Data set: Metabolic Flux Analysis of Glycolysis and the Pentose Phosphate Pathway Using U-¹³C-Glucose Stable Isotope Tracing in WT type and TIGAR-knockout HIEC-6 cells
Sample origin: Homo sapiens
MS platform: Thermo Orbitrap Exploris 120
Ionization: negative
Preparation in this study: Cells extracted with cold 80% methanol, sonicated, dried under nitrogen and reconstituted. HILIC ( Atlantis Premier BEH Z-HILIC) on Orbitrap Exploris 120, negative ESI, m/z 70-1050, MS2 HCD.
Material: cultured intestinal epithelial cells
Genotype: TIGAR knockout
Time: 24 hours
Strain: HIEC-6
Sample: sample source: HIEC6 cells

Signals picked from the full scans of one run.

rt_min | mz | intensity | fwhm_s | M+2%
4.47 | 273.883 | 2.3e5 | 2 | -
4.47 | 191.961 | 2.3e5 | 3 | -
4.48 | 245.043 | 1.8e6 | 1 | -
4.48 | 139.043 | 6.5e5 | 1 | -
4.48 | 92.034 | 5.1e5 | 8 | -
4.48 | 248.053 | 3.4e5 | 2 | -
4.48 | 170.057 | 2.8e5 | 3 | -
4.48 | 406.082 | 2.3e5 | 1 | -
4.48 | 331.050 | 2.3e5 | 1 | -
4.48 | 570.088 | 2.2e5 | 1 | -
4.48 | 167.044 | 1.7e6 | 2 | -
4.48 | 88.040 | 1.4e6 | 2 | -
4.48 | 251.063 | 1.2e6 | 3 | -
4.48 | 203.020 | 6.2e5 | 7 | -
4.48 | 499.218 | 4.0e5 | 2 | -
4.48 | 487.178 | 3.5e5 | 3 | -
4.48 | 277.012 | 3.3e5 | 1 | -
4.48 | 332.090 | 3.3e5 | 2 | -
4.48 | 258.987 | 3.0e5 | 2 | -
4.48 | 205.018 | 2.6e5 | 6 | -
4.48 | 137.036 | 2.1e5 | 4 | -
4.48 | 101.072 | 1.2e6 | 1 | -
4.48 | 253.086 | 8.2e5 | 3 | -
4.48 | 574.133 | 2.3e5 | 1 | -
4.48 | 276.014 | 2.3e5 | 2 | -
4.48 | 93.046 | 2.0e5 | 4 | -
4.49 | 417.098 | 2.1e5 | 1 | -
4.49 | 182.987 | 1.7e6 | 1 | -
4.49 | 314.110 | 1.2e6 | 4 | -
4.49 | 295.102 | 3.2e5 | 3 | -
4.50 | 146.059 | 1.7e6 | 3 | -
4.50 | 563.167 | 1.2e6 | 4 | -
4.50 | 125.036 | 1.0e6 | 2 | -
4.50 | 899.269 | 6.1e5 | 3 | -
4.50 | 82.030 | 4.6e5 | 3 | -
4.50 | 330.024 | 4.6e5 | 2 | -
4.50 | 329.087 | 4.4e5 | 3 | -
4.50 | 349.046 | 3.5e5 | 3 | -
4.50 | 833.240 | 2.3e5 | 2 | -
4.50 | 73.029 | 2.3e5 | 29 | -
4.50 | 113.926 | 2.2e5 | 2 | -
4.50 | 203.087 | 1.8e6 | 4 | -
4.50 | 817.266 | 1.8e6 | 2 | -
4.50 | 101.072 | 1.8e6 | 2 | -
4.50 | 84.045 | 1.3e6 | 3 | -
4.50 | 101.934 | 8.5e5 | 2 | -
4.50 | 985.317 | 7.6e5 | 2 | -
4.50 | 493.120 | 7.1e5 | 2 | -
4.50 | 164.976 | 5.9e5 | 2 | -
4.50 | 134.895 | 5.4e5 | 2 | -
4.50 | 99.056 | 4.5e5 | 2 | -
4.50 | 183.987 | 3.6e5 | 2 | -
4.50 | 662.169 | 3.5e5 | 2 | -
4.50 | 98.939 | 3.1e5 | 2 | -
4.50 | 665.189 | 2.8e5 | 2 | -
4.50 | 998.272 | 2.3e5 | 2 | -
4.51 | 348.048 | 8.7e5 | 3 | -
4.51 | 347.051 | 8.1e5 | 3 | -
4.51 | 132.923 | 6.4e5 | 2 | -
4.51 | 200.997 | 5.9e5 | 2 | -
4.51 | 253.987 | 5.0e5 | 2 | -
4.51 | 661.171 | 4.3e5 | 2 | -
4.51 | 830.220 | 3.3e5 | 2 | -
4.51 | 261.003 | 3.3e5 | 5 | -
4.51 | 102.932 | 2.7e5 | 2 | -
4.51 | 335.095 | 2.6e5 | 4 | -
4.51 | 97.041 | 2.3e5 | 3 | -
4.51 | 875.224 | 2.1e5 | 2 | -
4.51 | 707.174 | 2.0e5 | 2 | -
4.51 | 243.976 | 1.4e6 | 4 | 38
4.51 | 99.950 | 1.4e6 | 2 | -
4.51 | 494.117 | 1.3e6 | 2 | -
4.51 | 237.091 | 7.4e5 | 6 | -
4.51 | 262.001 | 6.6e5 | 4 | -
4.51 | 99.926 | 5.3e5 | 9 | -
4.51 | 149.075 | 3.8e5 | 3 | -
4.51 | 829.222 | 3.5e5 | 2 | -
4.51 | 539.123 | 2.3e5 | 3 | -
4.52 | 244.974 | 1.3e6 | 4 | -
4.52 | 731.218 | 9.2e5 | 3 | -
4.52 | 818.269 | 5.1e5 | 2 | -
4.52 | 986.319 | 4.2e5 | 2 | -
4.52 | 98.025 | 4.2e5 | 3 | -
4.52 | 199.986 | 2.7e5 | 4 | -
4.52 | 317.126 | 2.6e5 | 3 | -
4.52 | 684.151 | 2.3e5 | 2 | -
4.52 | 395.116 | 1.0e6 | 4 | -
4.52 | 203.082 | 4.0e5 | 3 | -
4.52 | 813.221 | 3.3e5 | 2 | -
4.52 | 564.170 | 3.0e5 | 3 | -
4.52 | 516.100 | 2.1e5 | 3 | -
4.53 | 645.170 | 5.6e5 | 3 | -
4.53 | 503.146 | 2.7e5 | 4 | -
4.53 | 115.921 | 8.4e5 | 1 | -
4.53 | 477.119 | 6.5e5 | 3 | -
4.53 | 585.149 | 2.4e5 | 2 | -
4.53 | 417.098 | 2.2e5 | 2 | -
4.53 | 118.051 | 1.3e6 | 1 | -
4.53 | 322.113 | 1.2e6 | 5 | -
4.53 | 130.087 | 5.0e5 | 38 | -
